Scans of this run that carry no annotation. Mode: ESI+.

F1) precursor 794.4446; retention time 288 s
- major (> 40 %): 462.2638 538.2827 480.2727
- moderate (10–40 %): 263.1378 539.2819 419.2266 498.2913 463.2652 337.2485 520.2557 504.3162 481.2805 516.3016 532.3078 502.2525 464.2685 533.3167 249.1284 540.2770
- minor (≤ 10 %): 420.2315 465.2853 374.1991

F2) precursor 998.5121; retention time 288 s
- major (> 40 %): 462.2640 480.2756 498.2874
- moderate (10–40 %): 516.2941 481.2773 463.2711 499.2896
- minor (≤ 10 %): 337.2526 482.2807 464.2805 465.2776 500.2912 338.2522 517.3017 463.2042 462.1786 126.0184 307.1915 466.2781 985.5486 938.2696 368.1936

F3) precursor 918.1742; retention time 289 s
- major (> 40 %): 462.2680 498.2863 480.2778 463.2717
- moderate (10–40 %): 516.3000 337.2484 538.2830 554.2490 464.2885 916.4951 312.1867 521.2729 244.1243 175.1111 463.2366 213.1522 481.2715 263.0959 228.1322 556.1699 587.2526 434.2548

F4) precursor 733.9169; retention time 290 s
- major (> 40 %): 215.1375
- moderate (10–40 %): 507.2677 328.2244 462.2571 216.1499 229.1005 385.2043 177.0863 227.1703
- minor (≤ 10 %): 213.1612 543.2769 86.0992 263.1390 391.1777 341.2189 201.0883 498.2801 376.1680 476.2612 455.2840 263.1728 639.4613

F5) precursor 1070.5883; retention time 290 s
- major (> 40 %): 538.2767 462.2675 498.2881
- moderate (10–40 %): 480.2740 539.2840 516.2925 1053.5701 533.3242 499.2914 1054.5740 337.2550 463.2615 1031.5865 540.2855 1032.5978 464.2672 482.2766 1033.5217
- minor (≤ 10 %): 1055.5377 534.3185 517.3009 803.4485

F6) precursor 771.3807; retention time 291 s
- major (> 40 %): 462.2650 480.2758
- moderate (10–40 %): 463.2666 337.2534 303.1714 180.1000 498.2822 356.1322
- minor (≤ 10 %): 481.2816 516.2933 304.1707 305.1819 464.2503 481.2151 338.2574 208.0667 147.0778 227.1427 129.1010 201.1257 352.1567 480.2093

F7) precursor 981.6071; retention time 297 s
- major (> 40 %): 430.2934 466.3144 412.2822 462.2657 448.3029 498.2853 480.2754
- moderate (10–40 %): 467.3175 431.2966 413.2853 516.2966 463.2678 449.3059 337.2505 481.2785 499.2906
- minor (≤ 10 %): 981.6074 517.2995 482.2757 464.2668 338.2545 432.2991

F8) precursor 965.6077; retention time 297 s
- major (> 40 %): 412.2823 466.3141 430.2928 448.3026
- moderate (10–40 %): 413.2865 467.3189 431.2975 498.2873 488.2985 464.2821 449.3026 337.2531 538.2791
- minor (≤ 10 %): 462.2651 480.2786 499.2946 482.2928 468.3185 489.2971 414.2910 465.2822 450.3070

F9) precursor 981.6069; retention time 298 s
- major (> 40 %): 430.2934 466.3148 412.2824 462.2660 448.3030 480.2768 498.2858
- moderate (10–40 %): 431.2973 467.3169 463.2691 413.2863 449.3091 516.2989 337.2518 499.2890 481.2797 981.6045
- minor (≤ 10 %): 464.2717 482.2858 468.3193 432.2975 500.2875

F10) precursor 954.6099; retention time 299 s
- major (> 40 %): 488.2959
- moderate (10–40 %): 489.3004 466.3133 467.3169 412.2821 430.2932 449.3057 468.3192
- minor (≤ 10 %): 431.2947 413.2852 432.3007 448.3062 469.3271 462.2667 490.2977 954.6186 498.2831 933.6298 483.3397 463.2676 516.2935 337.2506

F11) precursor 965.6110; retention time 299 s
- major (> 40 %): 430.2929 412.2828 466.3160 448.3047
- moderate (10–40 %): 498.2886 431.2941 467.3164 480.2769 464.2717 413.2864 488.2948 449.3060 337.2491 538.2806 462.2665 481.2769
- minor (≤ 10 %): 482.2949 465.2872 499.2875 468.3219 373.1837 560.2538

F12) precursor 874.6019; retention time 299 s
- major (> 40 %): 412.2827 430.2957
- moderate (10–40 %): 448.3018 466.3167 413.2848 337.2503 431.2982
- minor (≤ 10 %): 467.3092 338.2531 449.3083 413.2372 319.2319 450.2993 462.2702 136.0772 480.2722 214.1208 120.0853 414.2838 216.1019 484.2581 104.0528

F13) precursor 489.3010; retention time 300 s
- major (> 40 %): 489.3026
- moderate (10–40 %): 413.2624 470.2814 234.1501 414.2675 86.0954 471.2844 320.2441
- minor (≤ 10 %): 431.2820 126.0244 212.1516 86.0838 176.0601 229.1513 353.2918 201.1187 259.2415 242.0971 116.0687 223.1747 412.2829 107.0843

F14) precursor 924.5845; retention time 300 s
- major (> 40 %): 922.0104
- moderate (10–40 %): 462.2646 480.2754 923.0093 498.2859 463.2678
- minor (≤ 10 %): 481.2816 516.2986 464.2748 482.2741 466.3160 499.3102 517.3027 201.1248 120.0815 159.0917 413.2869 560.2509 300.1186 500.2975 456.2294 245.1247

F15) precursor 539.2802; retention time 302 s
- major (> 40 %): 148.0037 395.2515 413.2631
- moderate (10–40 %): 502.2570 485.2468 520.2736 503.2524 484.2462 423.2880 360.2431 441.2888
- minor (≤ 10 %): 84.0481 396.2618 414.2722 217.1581 396.1709 173.1312 227.1838 293.2171 147.1107 137.1292 353.1006

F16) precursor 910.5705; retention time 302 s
- major (> 40 %): 462.2672 480.2753 498.2844 464.2766
- moderate (10–40 %): 499.2844 516.3075 463.2572 481.2852 538.2757 482.2896 417.2625 337.2524 500.2853 475.1639 341.2435 359.2546 159.0900 256.1624 136.0779 465.2705
- minor (≤ 10 %): 86.0979 263.1396

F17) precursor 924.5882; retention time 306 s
- major (> 40 %): 922.0111
- moderate (10–40 %): 923.0116 462.2662
- minor (≤ 10 %): 463.2576 480.2724 498.2889 230.1132 481.2711 129.1044 284.1948 337.2517 516.3000 464.2763 101.0725 231.1146 922.9232 499.2863 157.0968 520.2717 355.2557 517.2910 625.2849

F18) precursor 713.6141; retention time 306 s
- major (> 40 %): 207.1136 235.1085 136.0748
- moderate (10–40 %): 398.1707 204.1352 159.0880 104.0544 208.1185
- minor (≤ 10 %): 120.0827 455.2029 337.2559 211.1050 554.2460 263.1419 434.7476 318.1856 558.2369 291.1566 205.1013 621.3224 657.9662 227.0857

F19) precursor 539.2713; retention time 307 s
- major (> 40 %): 148.0033
- moderate (10–40 %): 413.2658 484.2476 395.2609 159.1217 184.0704
- minor (≤ 10 %): 485.2627 502.2832 520.2623 502.2498 377.2444 484.2024 149.9999 272.1915 161.1296 148.9847 504.2719 396.2502 175.1235 405.2811 126.0178 486.2506

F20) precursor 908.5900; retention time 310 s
- major (> 40 %): 464.2812
- moderate (10–40 %): 465.2835 482.2912
- minor (≤ 10 %): 466.2817 480.2770 462.2679 483.2990 500.3062 373.2707 498.2843 355.2650 484.2960 463.2784 136.0785 288.1273 501.3048 337.2509 339.2659 499.2901 86.0994 391.2808 147.1178

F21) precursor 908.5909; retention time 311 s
- major (> 40 %): 464.2802
- moderate (10–40 %): 465.2828 482.2898
- minor (≤ 10 %): 466.2773 483.2964 500.2961 462.2655 480.2769 463.2635 484.2927 201.1671 373.2731 498.2937 208.0666 467.2859 339.2632 126.0244 391.2859 355.2663 314.1343 120.0817 481.2902

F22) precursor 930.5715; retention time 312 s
- major (> 40 %): 522.2876
- moderate (10–40 %): 504.2720 523.2824 464.2777 486.2675 465.2663 483.2932 136.0764 466.2843 244.0933 143.1227
- minor (≤ 10 %): 505.2833 129.1035 120.0813 247.1044 482.2981 159.0817 101.0716 520.2685 403.3187 483.2456 484.2921

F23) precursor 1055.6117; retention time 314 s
- major (> 40 %): 522.2819 464.2845
- moderate (10–40 %): 538.2747 482.2911 523.2698 544.2636 500.3015 1037.5388 520.2819 229.1520 517.3377 465.2874 560.2640 244.0854 129.0986 505.2713 965.5096 462.2632 1022.5720 504.2604 120.0802 518.3302

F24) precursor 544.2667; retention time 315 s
- major (> 40 %): 544.2662
- moderate (10–40 %): 305.2033 542.2406
- minor (≤ 10 %): 331.2415 466.3174 339.2670 99.0455 443.3145 133.1043 156.1041 404.1309 126.0244 362.2314 193.0793 136.0734 200.1617 225.1625 326.1499 175.1471 444.1388 539.2457 429.3100

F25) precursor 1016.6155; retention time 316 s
- major (> 40 %): 500.3008 482.2942
- moderate (10–40 %): 464.2766 999.6008 522.2826 501.3078 1000.6074 517.3291 516.2957 498.2921 483.2936 465.2856
- minor (≤ 10 %): 462.2723 480.2741 502.3061 1001.6028 484.2767 517.2828 515.3063 484.3080 518.3359 997.5753

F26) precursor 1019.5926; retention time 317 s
- major (> 40 %): 500.3015 522.2827 999.5980
- moderate (10–40 %): 482.2906 501.3031 464.2809 1000.6058 517.3292 523.2855 483.2957 1001.6055 465.2845 1015.5939
- minor (≤ 10 %): 518.3336 520.2676 480.2799 502.3022 1002.6090 484.2812 516.3065 1019.5970 1017.6057

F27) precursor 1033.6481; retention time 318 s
- major (> 40 %): 500.3012 464.2813 482.2912 522.2858
- moderate (10–40 %): 501.3083 465.2796 999.5927 523.2907 483.2943 516.3032 502.2986 517.3310 1000.6240 1019.5378
- minor (≤ 10 %): 480.2733 504.2691 520.2700 498.2914 544.2540 1022.5861 484.3017 1002.5999

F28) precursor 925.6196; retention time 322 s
- major (> 40 %): 500.2999 464.2801 922.0078 482.2888
- moderate (10–40 %): 522.2812 465.2806 501.3052 483.2935 923.0161 480.2768 517.3303 481.2710 502.2989 462.2592
- minor (≤ 10 %): 498.2755 466.2861 463.2665 373.2691 355.2614 924.0192 374.2727 337.2521

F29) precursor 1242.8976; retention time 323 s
- major (> 40 %): 817.5806 426.3186 818.5843 834.6068
- moderate (10–40 %): 427.3224 835.6110 373.2700 819.5839
- minor (≤ 10 %): 836.6128 355.2605 391.2791 799.5741 839.5640 428.3225 374.2737 820.5875 800.5759 431.2743 356.2639 837.6084

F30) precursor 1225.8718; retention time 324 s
- major (> 40 %): 817.5809 373.2715 818.5838
- moderate (10–40 %): 374.2750 355.2611 819.5853 799.5703 391.2825
- minor (≤ 10 %): 800.5776 356.2646 781.5623 392.2822 820.5965 782.5626 801.5696 375.2855 464.2822

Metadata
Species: Mus musculus
Instrument: maXis 4G
Sample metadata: extract: methanol-water (7:3); treatment: glycocholic acid gavage; material: duodenum
Data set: Bile acids gavage experiment
Tags: bile acids, mice
